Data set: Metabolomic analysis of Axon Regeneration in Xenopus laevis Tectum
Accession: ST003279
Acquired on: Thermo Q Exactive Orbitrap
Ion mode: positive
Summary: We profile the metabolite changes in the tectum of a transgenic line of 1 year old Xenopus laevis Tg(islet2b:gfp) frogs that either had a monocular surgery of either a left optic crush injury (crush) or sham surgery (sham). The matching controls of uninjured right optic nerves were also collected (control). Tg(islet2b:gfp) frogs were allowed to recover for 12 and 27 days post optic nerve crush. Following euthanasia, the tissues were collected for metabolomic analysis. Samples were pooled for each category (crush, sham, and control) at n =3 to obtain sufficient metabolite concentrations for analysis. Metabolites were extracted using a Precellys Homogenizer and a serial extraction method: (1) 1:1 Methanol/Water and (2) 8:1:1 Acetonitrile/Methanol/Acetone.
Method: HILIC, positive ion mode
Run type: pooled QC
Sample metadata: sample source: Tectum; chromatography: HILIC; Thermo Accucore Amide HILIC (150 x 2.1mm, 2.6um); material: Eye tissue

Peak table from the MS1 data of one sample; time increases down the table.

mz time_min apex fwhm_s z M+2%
102.0915 10.95 6.3e4 5 1 -
104.1071 10.99 9.7e4 3 - -
113.1073 10.99 4.6e4 4 1 -
284.3302 10.99 3.8e4 3 1 -
313.1974 10.99 2.6e4 4 - -
74.0969 11.06 8.9e4 3 1 -
102.0915 11.06 7.0e4 3 - -
83.0608 11.06 4.2e4 3 - -
79.9902 11.06 4.2e4 3 - -
284.3303 11.06 3.8e4 3 1 -
105.1105 11.06 3.6e4 3 - -
208.0388 11.06 2.7e4 4 - -
86.0968 11.06 2.6e4 3 - -
74.0969 11.20 3.1e4 4 - -
104.1071 11.22 1.4e5 5 1 -
113.1073 11.22 1.2e5 3 1 -
284.3302 11.22 9.9e4 3 1 -
208.0387 11.22 6.7e4 3 - -
255.1558 11.22 4.8e4 3 - -
167.1538 11.22 4.1e4 4 1 -
203.1748 11.22 3.5e4 3 1 -
144.9818 11.22 3.5e4 4 - -
227.0332 11.22 2.9e4 3 - -
111.0917 11.22 2.6e4 3 - -
74.0969 11.31 4.2e4 3 - -
215.1247 11.31 2.9e4 2 - -
215.1247 11.35 3.6e4 3 - -
74.0969 11.37 9.6e4 5 - -
331.2079 11.38 1.6e5 21 1 1
371.2392 11.38 5.4e4 5 1 -
255.1558 11.39 1.2e5 3 1 -
284.3302 11.39 1.2e5 3 - -
105.0424 11.39 1.1e5 3 - -
113.1073 11.39 7.8e4 4 - -
208.0387 11.39 3.8e4 3 - -
251.1844 11.39 3.1e4 3 1 -
329.1713 11.39 2.8e4 3 - -
102.0915 11.39 2.6e4 7 - -
289.1402 11.39 2.5e4 3 - -
144.9817 11.46 1.2e5 3 1 46
